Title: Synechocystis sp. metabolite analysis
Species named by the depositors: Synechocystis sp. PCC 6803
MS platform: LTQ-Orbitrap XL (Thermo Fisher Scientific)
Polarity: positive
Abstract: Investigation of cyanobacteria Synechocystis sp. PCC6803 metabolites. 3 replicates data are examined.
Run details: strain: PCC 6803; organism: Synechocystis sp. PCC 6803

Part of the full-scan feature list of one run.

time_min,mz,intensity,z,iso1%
1.35,609.257,8.4e4,1,55
1.35,424.684,7.1e4,-,-
1.35,307.992,6.3e4,-,-
1.35,309.989,6.3e4,-,-
1.35,811.457,5.3e4,-,-
1.35,1123.619,4.7e4,-,-
1.35,889.895,4.4e4,-,-
1.35,1124.725,4.2e4,-,-
1.35,1197.255,4.0e4,-,-
1.35,821.883,3.8e4,-,-
1.35,939.373,3.5e4,-,-
1.35,312.000,3.4e4,-,-
1.43,810.942,1.6e5,2,50
1.47,498.914,3.5e4,-,-
1.51,310.006,8.7e4,-,-
1.51,810.365,7.2e4,2,83
1.62,810.323,3.8e4,-,-
1.66,310.006,6.7e4,-,-
1.66,1911.606,4.6e4,2,148
1.83,810.842,4.7e4,-,-
1.83,867.938,3.4e4,-,-
1.87,816.408,3.3e4,-,-
1.91,810.468,5.5e4,-,-
1.99,820.152,7.2e4,-,-
2.02,1007.453,6.2e4,-,-
2.02,878.375,4.5e4,-,-
2.06,1620.491,7.4e4,-,-
2.06,609.308,6.2e4,1,49
2.06,504.240,5.6e4,-,-
2.06,309.988,5.3e4,-,-
2.06,608.272,3.8e4,-,-
2.17,609.264,8.0e4,-,-
2.21,310.005,6.6e4,-,-
2.21,810.475,5.7e4,-,-
2.21,555.936,4.0e4,-,-
2.21,1137.537,3.4e4,-,-
2.25,574.337,4.0e4,-,-
2.25,456.879,3.9e4,-,-
2.28,920.492,4.6e4,-,-
2.36,555.601,7.2e4,-,-
2.40,563.339,8.2e4,-,-
2.43,810.378,1.5e5,2,93
2.43,609.307,7.7e4,-,-
2.43,307.993,5.9e4,-,-
2.43,235.175,3.3e4,-,-
2.47,310.005,7.8e4,-,-
2.47,312.004,6.6e4,-,-
2.47,535.606,6.5e4,-,-
2.47,608.271,4.1e4,-,-
2.47,810.522,4.0e4,3,156
2.51,1449.120,3.5e4,-,-
2.54,461.219,6.3e4,-,-
2.54,1911.603,3.5e4,-,-
2.54,839.891,3.4e4,-,-
2.54,407.197,3.3e4,-,-
2.62,810.954,1.3e5,-,-
2.65,1124.633,3.3e4,-,-
2.73,1620.158,4.9e4,-,-
2.73,810.505,4.9e4,2,88
2.77,810.490,6.4e4,2,67
2.77,810.981,6.2e4,2,56
2.77,810.353,6.0e4,2,93
2.77,802.903,4.9e4,-,-
2.77,609.244,3.8e4,-,-
2.81,813.420,5.0e4,-,-
2.81,549.278,4.4e4,-,-
2.81,411.442,3.8e4,-,-
2.81,817.422,3.3e4,-,-
2.85,810.461,7.4e4,-,-
2.85,810.344,5.6e4,2,100
2.85,420.690,4.9e4,-,-
2.85,1129.106,4.7e4,-,-
2.85,816.658,4.4e4,-,-
2.85,451.553,4.2e4,-,-
2.85,608.274,4.1e4,-,-
2.85,605.820,3.9e4,-,-
2.85,1196.922,3.3e4,-,-
2.88,810.380,1.3e5,2,98
2.88,563.340,1.0e5,-,-
2.88,310.006,6.5e4,-,-
2.88,810.848,5.1e4,2,62
2.88,810.989,5.0e4,-,-
2.88,1123.620,4.0e4,-,-
2.88,406.946,3.6e4,-,-
2.92,307.989,4.1e4,-,-
2.96,308.008,5.3e4,-,-
2.99,1082.222,3.6e4,-,-
3.15,407.197,3.7e4,-,-
3.18,810.879,1.2e5,-,-
3.22,309.990,5.4e4,-,-
3.26,1447.113,4.7e4,-,-
3.26,816.658,3.8e4,-,-
3.30,307.995,5.3e4,-,-
3.41,810.452,1.5e5,-,-
3.45,810.859,5.7e4,2,62
3.49,810.476,6.2e4,-,-
3.49,609.248,4.4e4,-,-
3.53,1430.683,4.8e4,-,-
3.53,867.436,4.2e4,-,-
3.53,424.935,4.0e4,-,-
